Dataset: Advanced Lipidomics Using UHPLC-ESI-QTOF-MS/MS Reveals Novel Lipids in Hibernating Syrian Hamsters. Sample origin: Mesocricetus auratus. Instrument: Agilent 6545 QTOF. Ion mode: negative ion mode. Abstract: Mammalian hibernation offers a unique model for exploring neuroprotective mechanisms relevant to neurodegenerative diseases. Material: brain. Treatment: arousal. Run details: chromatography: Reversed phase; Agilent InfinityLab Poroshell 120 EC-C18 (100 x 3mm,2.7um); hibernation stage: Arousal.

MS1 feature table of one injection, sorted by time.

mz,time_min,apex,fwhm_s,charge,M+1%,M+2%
305.055,15.57,8.7e2,9,-,-,-
513.020,15.58,8.0e2,237,-,-,-
785.011,15.60,9.1e2,74,-,-,-
117.018,15.60,7.4e2,38,-,-,-
910.992,15.61,6.9e2,52,-,-,-
775.971,15.62,7.7e2,23,-,-,-
364.957,15.63,7.5e2,35,-,-,-
715.019,15.64,1.6e3,325,-,-,-
472.002,15.64,1.2e3,203,-,-,-
118.969,15.66,1.8e3,299,-,-,-
976.927,15.67,9.4e2,9,1,86,57
1020.956,15.67,9.1e2,10,1,63,65
446.963,15.71,9.6e2,54,-,-,-
582.369,15.71,7.7e2,170,-,-,-
169.086,15.72,7.7e2,214,-,-,-
173.080,15.73,7.1e2,22,-,-,-
426.365,15.74,8.9e2,51,-,-,-
591.022,15.74,8.8e2,56,-,-,-
540.980,15.74,8.5e2,116,-,-,-
398.334,15.74,8.0e2,105,-,-,-
1025.043,15.78,8.3e2,146,-,-,-
701.034,15.78,7.6e2,138,-,-,-
704.986,15.82,7.9e2,287,-,-,-
340.202,15.83,3.6e3,344,-,-,-
242.175,15.83,1.1e3,137,-,-,-
482.297,15.83,8.4e2,57,-,-,-
181.991,15.83,7.1e2,29,-,-,-
101.060,15.86,1.1e3,68,-,-,-
255.195,15.86,8.5e2,3,-,-,-
801.012,15.87,7.8e2,3,-,-,-
326.186,15.88,4.0e3,345,-,-,-
580.996,15.88,8.0e2,218,-,-,-
509.456,15.88,7.1e2,8,-,-,-
896.985,15.89,1.3e3,312,-,-,-
402.998,15.89,1.2e3,163,-,-,-
145.049,15.89,7.5e2,29,-,-,-
842.963,15.90,8.0e2,42,1,61,-
200.947,15.91,7.6e2,16,-,-,-
495.440,15.93,7.1e2,68,-,-,-
509.020,15.95,1.3e3,267,-,-,-
207.011,15.95,8.9e2,36,-,-,-
746.975,15.96,8.3e2,218,-,-,-
305.055,15.96,7.8e2,5,-,-,-
571.192,15.97,6.9e2,57,-,-,-
605.022,15.98,1.3e3,30,-,-,-
552.030,15.98,8.2e2,34,-,-,-
773.005,16.01,1.1e3,203,-,-,-
282.952,16.03,9.4e2,69,-,-,-
677.025,16.03,7.0e2,21,-,-,-
818.950,16.03,7.5e2,66,-,-,-
127.075,16.06,8.8e2,43,-,-,-
983.994,16.07,1.3e3,336,-,-,-
890.700,16.08,7.1e2,113,-,-,-
788.962,16.08,7.2e2,3,-,-,-
115.919,16.09,5.2e3,345,-,-,-
526.988,16.13,1.7e3,323,-,-,-
828.979,16.17,8.1e2,141,-,-,-
801.013,16.17,7.3e2,20,-,-,-
304.046,16.18,1.2e3,124,-,-,-
181.009,16.18,7.3e2,19,-,-,-
882.981,16.19,9.4e2,147,-,-,-
458.976,16.20,7.0e2,73,-,-,-
786.991,16.21,7.9e2,188,-,-,-
842.960,16.22,7.5e2,11,-,-,-
221.153,16.23,8.0e2,87,-,-,-
605.020,16.24,1.4e3,12,-,-,-
446.980,16.24,8.2e2,5,-,-,-
199.097,16.26,6.9e2,24,-,-,-
858.950,16.28,7.8e2,42,-,-,-
790.946,16.28,8.1e2,83,-,-,-
475.173,16.29,8.1e2,99,-,-,-
313.237,16.29,7.0e2,73,-,-,-
567.003,16.31,7.0e2,8,-,-,-
551.008,16.32,3.1e3,4,-,-,-
695.545,16.33,7.3e2,296,-,-,-
734.962,16.35,7.9e2,87,-,-,-
788.965,16.36,7.2e2,56,-,-,-
565.024,16.37,3.2e3,335,-,-,-
778.590,16.37,9.9e2,100,-,-,-
237.080,16.37,9.1e2,43,-,-,-
801.006,16.38,7.1e2,4,-,-,-
355.284,16.40,7.5e2,20,-,-,-
868.993,16.41,7.3e2,124,-,-,-
872.949,16.46,8.5e2,173,-,-,-
594.990,16.46,7.1e2,67,-,-,-
552.029,16.48,8.4e2,18,-,-,-
806.987,16.49,1.2e3,218,-,-,-
868.001,16.49,1.1e3,115,-,-,-
663.001,16.49,8.5e2,94,-,-,-
1051.945,16.50,8.0e2,225,-,-,-
591.017,16.51,7.9e2,3,-,-,-
364.975,16.53,8.8e2,20,-,-,-
486.972,16.56,2.1e3,326,-,-,-
110.975,16.58,7.6e2,18,-,-,-
854.996,16.58,7.1e2,8,-,-,-
388.028,16.60,2.2e3,345,-,-,-
401.018,16.60,6.9e2,35,-,-,-
146.964,16.61,2.7e3,298,-,-,-
591.021,16.62,7.5e2,28,-,-,-
388.997,16.63,7.8e2,53,-,-,-
225.993,16.63,7.5e2,67,-,-,-
417.209,16.63,7.0e2,127,-,-,-
605.022,16.66,1.4e3,99,-,-,-
446.962,16.66,9.5e2,57,-,-,-
137.024,16.68,7.4e2,16,-,-,-
650.978,16.70,1.7e3,321,1,25,-
700.480,16.71,6.9e2,102,-,-,-
566.998,16.72,7.4e2,39,-,-,-
568.975,16.73,2.2e3,319,-,-,-
503.205,16.74,8.2e2,82,-,-,-
693.971,16.78,1.1e3,89,-,-,-
221.153,16.79,7.0e2,77,-,-,-
853.000,16.80,8.4e2,320,-,-,-
232.169,16.81,1.4e3,43,-,-,-
652.970,16.81,7.1e2,87,-,-,-
266.149,16.82,7.3e2,13,-,-,-
955.970,16.83,1.2e3,337,-,-,-
482.297,16.83,8.6e2,28,-,-,-
305.055,16.85,7.7e2,5,-,-,-
773.003,16.86,1.0e3,34,-,-,-
242.965,16.88,7.8e2,270,-,-,-
801.013,16.88,6.9e2,32,-,-,-
327.182,16.88,1.4e3,338,-,-,-
489.189,16.89,1.0e3,53,-,-,-
139.005,16.89,8.9e2,20,-,-,-
239.127,16.90,8.9e2,48,-,-,-
552.029,16.90,8.5e2,18,-,-,-
138.018,16.91,8.9e2,31,-,-,-
567.006,16.92,7.7e2,17,-,-,-
446.967,16.92,7.2e2,3,-,-,-
407.186,16.93,1.9e3,349,-,-,-
444.007,16.93,7.7e2,10,-,-,-
313.236,16.93,7.6e2,13,-,-,-
1004.025,16.93,9.6e2,286,-,-,-
181.991,16.94,8.9e2,8,-,-,-
364.955,16.95,7.2e2,69,-,-,-
608.992,16.98,2.0e3,335,-,-,-
145.049,16.99,7.0e2,14,-,-,-
353.202,17.03,1.1e3,46,-,-,-
157.086,17.04,8.2e2,32,-,-,-
552.031,17.04,7.4e2,15,-,-,-
120.923,17.05,8.2e2,52,-,-,-
898.962,17.08,1.2e3,307,1,47,-
199.005,17.09,9.2e2,7,-,-,-
663.001,17.09,8.3e2,42,-,-,-
446.962,17.12,1.0e3,34,-,-,-
416.988,17.13,9.2e2,274,-,-,-
185.080,17.13,1.2e3,35,-,-,-
137.024,17.15,7.5e2,28,-,-,-
389.999,17.16,1.3e3,80,-,-,-
731.006,17.16,7.3e2,29,-,-,-
200.946,17.18,8.1e2,49,-,-,-
580.996,17.20,8.0e2,33,-,-,-
426.365,17.23,7.0e2,85,-,-,-
117.018,17.24,8.8e2,106,-,-,-
820.908,17.27,7.5e2,136,-,-,-
868.993,17.27,7.1e2,16,-,-,-
567.000,17.28,7.1e2,13,-,-,-
804.935,17.29,9.4e2,131,-,-,-
605.018,17.32,1.1e3,4,-,-,-
870.965,17.32,7.1e2,78,-,-,-
774.969,17.34,2.1e3,316,-,-,-
842.963,17.34,8.6e2,81,-,-,-
734.961,17.36,8.8e2,76,-,-,-
773.009,17.38,9.6e2,2,-,-,-
195.024,17.38,8.6e2,21,-,-,-
858.948,17.38,8.3e2,52,-,-,-
305.056,17.38,7.3e2,7,-,-,-
529.272,17.39,1.3e3,63,-,-,-
776.962,17.40,1.0e3,321,-,-,-
868.988,17.45,7.2e2,4,-,-,-
513.990,17.46,1.3e3,131,-,-,-
832.932,17.47,7.9e2,69,-,-,-
263.011,17.49,9.7e2,27,-,-,-
381.231,17.49,7.6e2,193,-,-,-
265.007,17.50,2.4e3,324,-,-,-
775.971,17.52,7.6e2,81,-,-,-
401.018,17.54,7.9e2,56,-,-,-
353.203,17.55,1.2e3,13,-,-,-
665.247,17.55,7.0e2,46,-,-,-
101.001,17.57,1.2e3,2,-,-,-
566.999,17.57,7.5e2,13,-,-,-
551.008,17.59,3.1e3,5,-,-,-
238.073,17.59,1.0e3,185,-,-,-
119.946,17.60,1.1e3,37,-,-,-
512.019,17.61,2.0e3,325,-,-,-
444.983,17.61,1.9e3,335,-,-,-
677.996,17.62,8.0e2,327,-,-,-
482.297,17.62,7.5e2,16,-,-,-
790.946,17.62,7.5e2,60,-,-,-
322.966,17.63,1.7e3,303,-,-,-
483.021,17.64,3.2e3,345,-,-,-
185.117,17.67,8.5e2,20,-,-,-
427.017,17.69,2.8e3,345,-,-,-
595.994,17.69,1.1e3,244,-,-,-
321.209,17.69,8.4e2,20,-,-,-
331.035,17.70,8.7e2,72,-,-,-
607.012,17.72,6.9e2,54,-,-,-
868.993,17.73,7.3e2,30,-,-,-
818.949,17.77,8.2e2,36,-,-,-
552.023,17.77,7.0e2,11,-,-,-
241.180,17.77,7.1e2,21,-,-,-
692.968,17.78,1.7e3,151,-,-,-
591.021,17.78,7.1e2,19,-,-,-
622.983,17.79,8.2e2,21,-,-,-
288.994,17.81,7.2e2,83,-,-,-
225.993,17.82,7.3e2,43,-,-,-
139.004,17.84,8.2e2,33,-,-,-
143.990,17.86,5.2e3,325,-,-,-
348.013,17.86,1.1e3,38,-,-,-
583.244,17.86,9.1e2,129,-,-,-
788.967,17.86,7.6e2,26,-,-,-
255.196,17.87,7.1e2,3,-,-,-
404.970,17.88,8.2e2,64,-,-,-
571.192,17.88,7.1e2,20,-,-,-
647.027,17.90,3.1e3,334,-,-,-
580.996,17.90,7.4e2,31,-,-,-
495.441,17.91,7.2e2,95,-,-,-
718.983,17.92,7.0e2,98,-,-,-
844.949,17.93,1.6e3,80,-,-,-
595.023,17.93,8.0e2,263,-,-,-
633.018,17.94,2.5e3,318,-,-,-
718.012,17.94,1.2e3,172,1,44,-
446.962,17.94,9.6e2,30,-,-,-
663.000,17.94,8.4e2,11,-,-,-
567.005,17.94,7.0e2,3,-,-,-
884.964,17.95,2.4e3,71,1,25,-
732.982,17.95,1.6e3,313,-,-,-
895.009,17.95,1.4e3,312,-,-,-
773.004,17.95,1.2e3,34,-,-,-
842.964,17.95,8.1e2,7,-,-,-
181.071,17.95,7.3e2,5,-,-,-
551.024,17.96,4.7e3,316,1,19,-
757.020,17.96,4.5e3,279,1,19,-
814.988,17.96,2.2e3,311,-,-,-
856.973,17.96,2.0e3,216,-,-,-
690.998,17.96,1.6e3,315,-,-,-
758.999,17.96,1.5e3,76,1,42,-
938.989,17.96,1.4e3,301,-,-,-
880.997,17.96,1.3e3,307,-,-,-
131.034,17.96,1.1e3,15,-,-,-
842.975,17.96,9.4e2,5,-,-,-
1186.970,17.96,7.0e2,12,-,-,-
717.010,17.97,5.6e3,283,-,-,-
429.013,17.97,5.3e3,338,1,16,-
923.004,17.97,4.8e3,4,1,21,-
924.979,17.97,4.0e3,4,1,21,11
964.992,17.97,1.7e3,4,1,55,-
1170.987,17.97,1.3e3,4,-,-,-
882.982,17.97,1.2e3,98,-,-,-
1046.995,17.97,1.2e3,5,-,-,-
839.025,17.97,1.2e3,6,-,-,-
1088.984,17.97,1.1e3,3,-,-,-
1128.994,17.97,9.5e2,3,-,-,-
554.978,17.97,9.3e2,4,-,-,-
199.097,17.97,8.7e2,86,-,-,-
1252.988,17.97,7.8e2,2,-,-,-
341.108,17.97,7.5e2,6,-,-,-
678.968,17.97,7.4e2,6,-,-,-
1062.971,17.97,7.0e2,8,-,-,-
187.096,17.97,1.5e3,82,-,-,-
512.990,17.97,9.8e2,5,-,-,-
1006.980,17.97,9.7e2,9,-,-,-
134.989,17.97,9.4e2,4,-,-,-
472.975,17.97,8.2e2,8,-,-,-
173.080,17.97,8.0e2,86,-,-,-
348.984,17.97,7.2e2,6,-,-,-
247.978,17.97,7.1e2,6,-,-,-
596.966,17.97,6.9e2,4,-,-,-
183.004,17.98,2.7e3,312,-,-,-
574.972,17.98,2.7e3,4,-,-,-
492.969,17.98,2.5e3,4,-,-,-
635.008,17.98,2.3e3,99,-,-,-
471.002,17.98,1.8e3,5,-,-,-
1039.924,17.98,1.5e3,5,1,41,-
117.019,17.98,1.4e3,8,-,-,-
430.987,17.98,1.2e3,4,-,-,-
842.591,17.98,1.1e3,4,-,-,-
308.887,17.98,9.6e2,2,-,-,-
224.912,17.98,8.4e2,2,-,-,-
266.980,17.98,7.3e2,4,-,-,-
1020.024,17.99,3.0e3,3,1,18,-
184.896,17.99,3.0e3,4,1,22,36
410.966,17.99,2.7e3,4,1,13,-
306.995,17.99,2.5e3,4,-,-,-
698.964,17.99,2.3e3,4,1,21,-
656.975,17.99,2.2e3,4,-,-,-
553.005,17.99,1.6e3,15,-,-,-
388.999,17.99,1.5e3,4,-,-,-
780.966,17.99,1.5e3,4,1,29,-
188.898,17.99,1.1e3,3,-,-,-
328.963,17.99,1.1e3,3,-,-,-
904.957,17.99,9.0e2,3,-,-,-
390.890,17.99,8.4e2,2,-,-,-
822.954,17.99,8.0e2,4,-,-,-
554.897,17.99,7.6e2,2,-,-,-
862.966,17.99,7.5e2,2,-,-,-
184.001,17.99,7.1e2,2,-,-,-
123.968,18.00,3.9e3,4,-,-,-
204.972,18.00,1.2e3,4,-,-,-
142.940,18.00,1.2e3,3,-,-,-
762.919,18.00,9.5e2,4,-,-,-
676.996,18.00,8.7e2,56,-,-,-
180.991,18.00,7.8e2,6,-,-,-
680.914,18.00,7.6e2,3,-,-,-
111.044,18.00,7.5e2,3,-,-,-
886.911,18.00,7.4e2,4,-,-,-
598.912,18.00,7.4e2,3,-,-,-
126.058,18.01,5.5e3,4,-,-,-
528.964,18.01,1.2e3,81,-,-,-
268.928,18.01,1.2e3,4,-,-,-
616.962,18.01,1.1e3,3,-,-,-
116.928,18.02,5.6e3,15,-,-,-
120.923,18.02,2.5e3,6,1,17,-
187.014,18.02,1.9e3,4,-,-,-
186.018,18.02,1.0e3,3,-,-,-
249.067,18.02,7.8e2,2,-,-,-
242.932,18.02,7.8e2,2,-,-,-
200.945,18.02,3.2e3,4,-,-,-
282.949,18.02,2.5e3,4,-,-,-
446.955,18.02,1.4e3,4,-,-,-
610.964,18.02,1.3e3,11,-,-,-
215.046,18.02,1.3e3,4,-,-,-
214.049,18.02,9.6e2,3,-,-,-
652.948,18.02,9.5e2,4,-,-,-
734.951,18.02,8.8e2,4,-,-,-
224.790,18.02,7.7e2,5,-,-,-
178.842,18.03,1.9e3,6,-,-,-
106.989,18.03,1.9e3,4,-,-,-
149.979,18.03,1.8e3,4,-,-,-
364.951,18.03,1.6e3,4,-,-,-
176.843,18.03,1.5e3,6,-,-,-
172.998,18.04,1.9e3,4,-,-,-
150.999,18.04,1.6e3,2,-,-,-
172.002,18.04,1.0e3,3,-,-,-
180.839,18.04,9.8e2,6,-,-,-
222.790,18.05,1.0e3,7,-,-,-
514.963,18.05,7.3e2,5,-,-,-
127.076,18.05,6.9e2,4,-,-,-
184.944,18.07,3.6e3,5,-,-,-
110.008,18.07,1.1e3,9,-,-,-
244.911,18.07,9.2e2,5,-,-,-
469.007,18.09,8.3e2,17,-,-,-
134.894,18.10,7.9e2,6,-,-,-
169.984,18.15,7.3e2,26,-,-,-
268.928,18.31,1.3e3,21,-,-,-
169.972,18.57,7.9e2,48,-,-,-
469.027,18.64,6.9e2,12,-,-,-
200.953,18.67,7.7e2,37,-,-,-
